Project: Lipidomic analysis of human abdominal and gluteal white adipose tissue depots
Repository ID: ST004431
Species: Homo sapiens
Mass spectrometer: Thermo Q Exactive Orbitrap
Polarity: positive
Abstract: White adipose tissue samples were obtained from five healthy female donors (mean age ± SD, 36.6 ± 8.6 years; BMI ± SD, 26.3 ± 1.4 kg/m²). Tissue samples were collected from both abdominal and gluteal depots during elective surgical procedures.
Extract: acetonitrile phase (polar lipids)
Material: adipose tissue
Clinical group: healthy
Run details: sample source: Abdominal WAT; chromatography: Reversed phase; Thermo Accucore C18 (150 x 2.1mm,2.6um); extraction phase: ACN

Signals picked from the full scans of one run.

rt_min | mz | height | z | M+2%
9.45 | 558.474 | 4.7e5 | 1 | -
9.45 | 714.508 | 2.9e5 | 1 | -
9.45 | 383.316 | 2.9e5 | - | -
9.45 | 252.189 | 1.0e5 | - | -
9.45 | 586.505 | 8.5e4 | - | -
9.45 | 342.374 | 7.8e4 | - | -
9.45 | 261.093 | 6.6e4 | - | -
9.45 | 268.199 | 5.9e4 | - | -
9.45 | 315.254 | 5.7e4 | - | -
9.50 | 592.458 | 5.2e5 | - | -
9.50 | 415.358 | 5.1e5 | 1 | -
9.50 | 806.492 | 4.4e5 | 1 | -
9.50 | 585.356 | 3.1e5 | - | -
9.50 | 577.520 | 2.0e5 | - | -
9.50 | 828.475 | 2.0e5 | - | -
9.50 | 257.191 | 6.9e4 | - | -
9.50 | 353.269 | 5.8e4 | - | -
9.54 | 786.543 | 4.9e5 | 1 | -
9.54 | 559.434 | 3.7e5 | - | -
9.54 | 554.479 | 2.2e5 | - | -
9.54 | 717.562 | 1.1e5 | - | -
9.54 | 787.604 | 8.0e4 | - | -
9.59 | 878.490 | 4.1e5 | 1 | -
9.59 | 860.542 | 3.8e5 | - | -
9.59 | 776.580 | 3.4e5 | 1 | -
9.59 | 880.591 | 2.7e5 | - | -
9.59 | 946.477 | 1.7e5 | - | -
9.59 | 331.003 | 1.2e5 | - | -
9.59 | 370.129 | 8.2e4 | - | -
9.59 | 509.325 | 6.6e4 | - | -
9.59 | 647.385 | 5.7e4 | - | -
9.63 | 659.288 | 1.3e5 | - | -
9.63 | 675.415 | 1.1e5 | - | -
9.68 | 445.368 | 2.5e5 | - | -
9.68 | 267.172 | 1.0e5 | - | -
9.73 | 793.593 | 6.1e5 | - | -
9.73 | 752.559 | 4.9e5 | - | -
9.77 | 898.555 | 5.9e5 | 1 | -
9.77 | 817.559 | 4.6e5 | 2 | -
9.77 | 846.542 | 4.6e5 | 1 | -
9.77 | 796.508 | 3.8e5 | - | -
9.77 | 854.490 | 3.4e5 | 1 | -
9.77 | 603.535 | 3.1e5 | - | -
9.77 | 862.503 | 2.5e5 | - | -
9.77 | 863.513 | 2.2e5 | - | -
9.77 | 922.479 | 1.6e5 | - | -
9.77 | 419.248 | 1.6e5 | - | -
9.77 | 702.538 | 1.3e5 | - | -
9.77 | 821.587 | 1.3e5 | - | -
9.77 | 850.786 | 1.1e5 | - | -
9.82 | 739.597 | 3.8e5 | - | -
9.82 | 769.053 | 3.8e5 | - | -
9.82 | 845.506 | 2.1e5 | - | -
9.82 | 779.034 | 1.8e5 | - | -
9.82 | 789.625 | 1.8e5 | - | -
9.82 | 771.620 | 1.7e5 | - | -
9.82 | 828.615 | 1.6e5 | 1 | -
9.82 | 813.497 | 1.4e5 | 1 | -
9.82 | 277.129 | 1.2e5 | - | -
9.86 | 906.606 | 4.7e5 | 1 | -
9.86 | 856.583 | 3.8e5 | 1 | -
9.86 | 755.037 | 3.1e5 | - | -
9.86 | 929.519 | 3.0e5 | - | -
9.86 | 940.526 | 2.5e5 | 1 | -
9.86 | 704.661 | 2.4e5 | - | -
9.86 | 851.502 | 1.6e5 | - | -
9.86 | 629.553 | 1.6e5 | - | -
9.86 | 371.327 | 1.0e5 | - | -
9.90 | 385.347 | 4.5e5 | - | -
9.95 | 754.573 | 5.1e5 | 1 | -
9.95 | 806.061 | 4.9e5 | - | -
9.95 | 807.067 | 4.6e5 | - | -
9.95 | 518.494 | 3.4e5 | - | -
9.95 | 779.578 | 1.9e5 | - | -
9.95 | 454.292 | 1.2e5 | - | -
9.99 | 891.545 | 4.7e5 | - | -
9.99 | 768.046 | 4.4e5 | - | -
9.99 | 742.063 | 2.9e5 | - | -
9.99 | 942.543 | 2.3e5 | - | -
9.99 | 659.483 | 1.6e5 | 2 | -
9.99 | 571.462 | 9.6e4 | - | -
10.04 | 784.644 | 5.5e5 | - | -
10.04 | 864.516 | 5.5e5 | - | -
10.04 | 1159.331 | 4.8e5 | 2 | -
10.04 | 1172.339 | 4.2e5 | 2 | -
10.04 | 878.521 | 4.0e5 | - | -
10.04 | 823.542 | 3.6e5 | 1 | -
10.04 | 661.528 | 2.9e5 | - | -
10.04 | 906.499 | 2.1e5 | - | -
10.04 | 852.020 | 1.9e5 | - | -
10.04 | 340.358 | 1.5e5 | - | -
10.04 | 520.510 | 1.1e5 | - | -
10.08 | 815.044 | 4.6e5 | - | -
10.08 | 784.487 | 4.5e5 | - | -
10.08 | 710.515 | 3.3e5 | - | -
10.08 | 757.896 | 3.2e5 | 2 | -
10.08 | 881.500 | 2.9e5 | - | -
10.08 | 1161.344 | 2.7e5 | - | -
10.08 | 781.629 | 2.6e5 | - | -
10.08 | 858.522 | 2.6e5 | - | -
